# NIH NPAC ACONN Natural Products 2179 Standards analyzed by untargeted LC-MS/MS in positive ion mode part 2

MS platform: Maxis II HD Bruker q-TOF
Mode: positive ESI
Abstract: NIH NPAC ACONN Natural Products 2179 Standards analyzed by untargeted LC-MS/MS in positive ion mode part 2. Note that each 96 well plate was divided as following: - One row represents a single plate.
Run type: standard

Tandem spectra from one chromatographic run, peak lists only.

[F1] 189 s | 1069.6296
85.0286 76
101.0561 11
129.0580 19
135.1114 14
148.0491 13
161.0818 17
203.0947 11
247.1387 11
277.0721 12
283.0576 16
293.2293 22
295.1115 13
311.0633 10
327.1435 16
339.2336 100
351.1832 27
357.1826 19
357.2394 58
358.2519 18
375.2200 14
375.2571 27
508.2638 17
518.3235 16
580.3005 12
615.3079 12
877.4778 14
905.9800 11
955.4801 11

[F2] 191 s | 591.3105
83.0481 23
84.0519 6
85.0276 51
93.0708 7
105.0673 6
111.0422 26
112.9918 6
129.0538 16
135.1138 5
157.0980 10
159.1136 4
161.1002 5
171.0656 100
172.0759 4
177.1319 5
203.0912 29
259.2052 42
260.2061 7
276.1312 8
289.1901 4
293.0534 6
351.1786 5
351.2513 32
352.2630 7
353.2163 6
371.2263 5
552.2922 5
572.2090 4

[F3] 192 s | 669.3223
79.0198 44
83.0482 16
85.0288 38
86.0315 3
111.0440 24
127.0398 6
129.0536 15
170.9512 3
171.0649 100
172.0676 6
203.0913 49
204.0934 5
353.2131 11
371.2199 9

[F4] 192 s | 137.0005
74.0141 4
77.9877 45
86.0015 24
86.0616 5
86.9906 54
87.0934 5
87.9972 7
91.0787 4
92.9877 4
95.0079 83
95.9979 100
97.0061 5
98.9888 3
102.9520 3
104.0122 49
106.0111 4
106.9946 3
116.0042 23
120.9646 4
125.0112 10

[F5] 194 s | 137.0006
76.9971 22
77.9878 20
86.0017 15
86.9935 53
87.9275 5
87.9997 8
95.0086 100
95.9981 48
96.9977 10
100.9908 5
103.9927 3
104.0151 49
105.0001 4
107.0851 3
107.9969 6
109.9897 8
116.0055 19
125.0100 9

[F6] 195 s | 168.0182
78.0143 9
90.9988 4
91.9842 7
91.9985 4
92.9909 23
96.0253 3
99.0116 5
100.0007 53
100.0933 3
101.0013 33
101.9988 56
102.1203 5
102.9710 8
102.9958 12
104.9863 5
108.0169 100
109.0063 38
110.0083 13
111.0043 9
117.0221 9
120.9808 8
137.0178 3
138.0202 38
138.9894 8
139.0181 5
139.9949 3
151.9967 6

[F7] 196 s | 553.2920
99.0440 50
120.0559 64
121.1056 42
132.0957 46
140.9934 42
147.0792 43
148.1151 53
157.1004 43
185.0412 100
200.0053 78
208.1009 59
247.1395 60
249.1757 60
275.0887 90
277.2069 59
315.1827 42
339.2050 50
344.2893 51
356.0889 71
362.1284 45
364.1252 45
375.2146 45
391.2483 85
399.2219 66
404.2458 42
434.8934 44
531.1683 51
535.3286 50

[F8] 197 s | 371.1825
91.0555 19
98.9751 17
119.0491 21
128.0619 16
137.0597 65
145.0658 15
147.0802 25
149.0126 17
151.0751 40
154.9405 16
161.0598 16
166.0638 19
167.0706 100
172.9559 17
181.0852 24
185.0974 21
190.9658 26
203.1055 43
207.1013 33
214.9472 15
240.0809 31
250.9682 39
254.0886 27
255.0939 17
283.0972 19
284.1273 24
315.1237 89
316.1293 27

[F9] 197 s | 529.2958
91.0550 15
93.0690 32
95.0873 9
107.0499 10
107.0846 15
109.1001 10
119.0848 26
121.1004 22
131.0860 16
133.1011 26
135.1162 16
145.1020 16
147.1171 16
149.0979 16
151.1118 12
161.1295 10
171.1120 20
173.1320 11
219.1738 28
229.1416 12
257.1907 17
269.1617 10
275.2028 92
276.2048 14
309.2092 11
349.2386 100
350.2409 20
391.2206 9

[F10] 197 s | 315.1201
105.0342 10
143.0177 10
146.9640 8
161.0603 7
165.0700 24
166.0760 9
169.0655 12
181.0646 11
183.0410 11
197.0620 12
211.0616 16
214.0599 10
225.0534 12
226.0997 9
239.0533 9
240.0770 16
243.0752 7
254.0929 34
255.0980 12
257.0813 14
271.0964 12
282.0851 13
283.0920 13
285.0877 8
299.0912 7
300.0709 9
300.0951 11
315.1224 100

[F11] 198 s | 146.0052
70.9575 17
71.9303 11
79.0215 10
86.9905 37
87.9298 8
87.9906 13
90.9477 77
91.9493 9
92.9605 8
95.0103 100
95.9964 20
100.9458 17
104.0145 28
106.9793 15
107.9514 10
116.9125 27
118.9255 13
118.9432 10
125.0129 18
125.9739 10
126.9685 11
127.9799 10
130.9610 7
133.9189 14
134.9178 35
135.9303 13
136.9168 37
139.9434 8

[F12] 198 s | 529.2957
79.0548 12
93.0682 16
107.0493 19
107.0846 21
109.0983 10
121.1002 18
131.0876 8
133.0995 23
135.0803 7
145.1027 13
147.1185 7
149.0960 35
155.0822 10
157.1002 6
159.1158 11
161.1345 10
169.1249 12
171.1143 9
173.1174 9
219.1755 6
229.1463 7
229.2009 7
257.1899 12
275.2003 86
276.2060 17
349.2388 100
350.2415 24
367.2450 12

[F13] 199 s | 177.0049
78.9916 6
86.0029 32
86.9943 23
87.9964 7
91.0534 3
95.0088 100
96.0041 40
97.0037 15
104.0148 56
105.0128 18
106.0111 3
107.9967 6
108.9964 12
116.0060 29
117.0055 23
117.9975 8
125.0087 10
126.0088 14
146.0058 5
147.0064 20

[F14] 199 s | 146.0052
72.9358 11
77.9898 11
78.9941 17
86.0046 42
86.9924 21
89.9153 8
90.8827 9
90.9471 23
95.0097 100
95.9963 11
97.0005 13
98.9476 8
99.9329 9
104.0160 44
106.9256 9
107.9898 13
108.9539 12
108.9654 16
115.9205 8
116.0080 25
116.9106 33
118.9055 11
133.9133 8
134.9275 13
135.9240 21
136.9188 17

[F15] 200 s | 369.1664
91.0525 7
124.0508 5
131.0836 7
137.0594 19
152.9888 5
166.0614 22
167.0715 30
181.0864 39
186.0672 9
187.0762 100
188.0766 16
188.9672 7
189.0933 6
190.9619 7
201.0919 76
202.0983 42
215.1066 17
217.0561 6
217.0860 67
218.1521 6
231.1021 10
232.1092 18
232.9565 8
233.0979 7
245.1186 7
311.0910 6
327.1246 5
369.1696 60

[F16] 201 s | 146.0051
72.9368 13
73.9831 22
77.9870 33
81.9136 11
86.0015 65
86.9892 11
88.9059 9
92.9477 13
95.0086 100
95.0329 9
97.0024 13
104.0126 63
106.9783 5
107.9504 12
108.9592 12
116.0040 14
116.9076 9
116.9656 11
119.8996 9
123.9958 9
131.0841 6
134.9232 41
135.9213 35
138.9160 10
139.9415 15
141.9025 5

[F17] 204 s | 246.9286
90.9020 12
99.0023 4
108.9115 12
109.9752 4
124.0823 8
125.0028 19
125.9724 3
126.9233 7
140.9946 19
143.0123 39
143.9821 31
144.0083 3
153.8927 43
159.0065 89
168.9179 36
168.9865 18
171.8078 3
171.9043 52
173.9016 5
186.9272 100
187.0010 57
189.9160 23
204.9345 18

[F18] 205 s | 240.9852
71.9520 7
84.9309 5
84.9575 100
102.9689 33
120.9788 4
121.9967 8
124.9183 5
133.0185 3
134.9764 6
136.9415 5
140.0033 6
147.9606 5
152.9836 4
155.9825 5
158.0695 6
162.9728 29
163.0872 8
163.8757 4
166.9357 6
172.9983 11
176.9802 7
180.9843 66
184.9786 19
185.9926 7
192.9573 4
195.9615 5
198.9948 27
213.0647 5

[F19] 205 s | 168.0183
79.0019 6
79.0196 4
90.9476 5
92.9864 11
99.0100 4
100.0008 60
101.0016 41
101.0275 4
101.9037 5
101.9987 67
102.9678 5
102.9994 8
108.0170 100
108.0816 4
109.0067 23
110.0098 6
111.0038 27
112.0132 8
117.0205 4
120.9736 9
122.9749 5
134.9196 4
137.0133 7
138.0190 22
138.9899 17
139.9926 4
151.9978 5
155.0220 7

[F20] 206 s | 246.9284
90.9025 61
96.9373 4
105.0329 4
108.9157 12
109.9739 14
115.0500 5
118.9105 9
125.0019 23
126.9230 4
137.0070 4
140.9955 18
143.0119 37
143.9820 46
145.0143 4
153.8924 40
155.8891 4
157.0246 4
159.0065 93
161.9882 4
168.9165 54
168.9924 14
171.9052 72
173.9057 6
186.9268 100
187.0038 80
189.9133 22
204.9385 13
241.0453 4

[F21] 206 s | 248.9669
74.9262 12
79.0175 8
90.9074 7
92.9010 27
110.9115 13
125.0008 8
126.9994 13
128.9223 23
129.0133 10
136.9968 9
137.9261 12
143.9816 12
152.9664 8
155.8938 100
159.0170 13
159.0900 7
168.9121 7
168.9800 10
170.9146 34
170.9548 8
172.1419 7
173.9004 87
176.9371 8
180.9861 7
187.0031 17
188.9258 74
189.9131 14
191.9117 44

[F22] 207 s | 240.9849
79.0226 8
84.9585 100
86.9547 6
88.9363 4
102.9702 30
120.9740 7
121.9978 5
135.1196 7
138.9889 4
140.0058 5
141.9832 4
143.9995 3
157.0011 4
162.9743 32
166.9689 15
170.9998 4
174.9470 4
180.9697 21
184.9780 4
193.0738 5
198.9927 33
199.9640 4
200.0061 6
215.9868 3

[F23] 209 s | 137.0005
76.9985 7
77.9874 29
79.9828 4
86.0033 27
86.9925 80
87.9307 4
87.9983 6
95.0092 100
95.9987 89
97.0026 13
99.0054 6
100.9947 4
104.0135 53
105.0096 9
108.0071 5
116.0055 12
118.9884 3
125.0089 7

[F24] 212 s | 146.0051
74.9362 8
77.9903 21
86.0025 36
86.9165 4
87.9280 7
88.9679 13
90.9464 20
95.0083 100
95.9990 54
97.0031 13
107.0112 14
108.9425 11
114.9868 12
116.0044 33
116.8832 6
116.9096 16
117.9030 9
119.9367 4
125.0000 18
126.9335 8
134.9214 19
136.9202 21
142.9454 6

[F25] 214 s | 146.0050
70.9568 37
71.9305 14
77.0032 17
77.8699 7
77.9909 17
86.0027 34
86.0635 21
86.9931 24
88.9570 19
89.9663 9
90.9486 15
92.0892 13
95.0099 100
95.9978 24
98.9314 5
99.1300 18
104.0138 23
106.9288 13
106.9737 14
108.9592 14
109.9900 11
115.9833 25
116.0039 9
125.0098 15
132.9087 13
132.9742 13
134.9239 30
141.9208 8

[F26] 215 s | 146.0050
71.9338 19
72.9370 8
76.9384 20
76.9969 13
77.9884 41
86.0031 22
86.9929 28
88.9116 9
88.9635 18
90.9092 12
90.9506 29
91.0518 14
94.9377 14
95.0103 100
95.9974 11
97.0010 24
100.9750 15
104.0134 41
114.9456 13
116.0050 55
116.9040 13
118.9688 10
125.9368 17
125.9580 10
134.0166 14
134.9204 16

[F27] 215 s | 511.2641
93.0694 13
98.0701 19
109.0666 17
111.0798 15
119.0836 20
125.0961 40
126.1022 100
127.1079 20
129.0694 14
131.0895 17
147.0788 52
155.0857 16
157.1034 23
173.1358 13
183.1167 18
187.1127 20
197.0903 13
203.1087 13
209.0902 14
235.1050 20
254.1297 14
419.2220 34
420.2269 30
437.2303 30
465.2649 12
475.2444 20
493.2604 25
511.2710 63

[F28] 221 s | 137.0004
76.9456 4
76.9960 4
77.9870 45
86.0015 31
86.9919 85
87.9260 12
87.9932 9
95.0084 100
95.0895 4
95.1133 3
95.9978 95
97.0002 7
104.0140 42
108.0094 4
116.0035 5
125.0101 10

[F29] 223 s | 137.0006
71.9242 3
76.9954 16
77.9829 15
78.0126 11
78.9915 31
82.0719 5
86.0023 39
86.9924 84
95.0076 100
95.9773 7
95.9978 34
96.0659 7
97.0059 20
97.9946 7
102.9533 7
104.0138 38
108.9211 5
116.0027 14
117.0032 6
119.9182 6
120.9609 9
122.9966 5
125.0083 5

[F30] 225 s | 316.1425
81.0687 18
93.0171 42
93.0671 18
98.9739 48
105.0703 20
110.9707 20
118.0328 24
130.9999 100
147.0393 30
149.0110 95
155.0287 27
156.0365 19
158.9964 22
167.0219 52
167.0698 28
174.0526 17
175.0268 26
177.0077 41
196.1127 24
197.1011 26
201.0047 19
203.0250 22
226.0971 26
237.0272 24
277.1380 53
285.1108 19
293.0587 57
311.0689 27
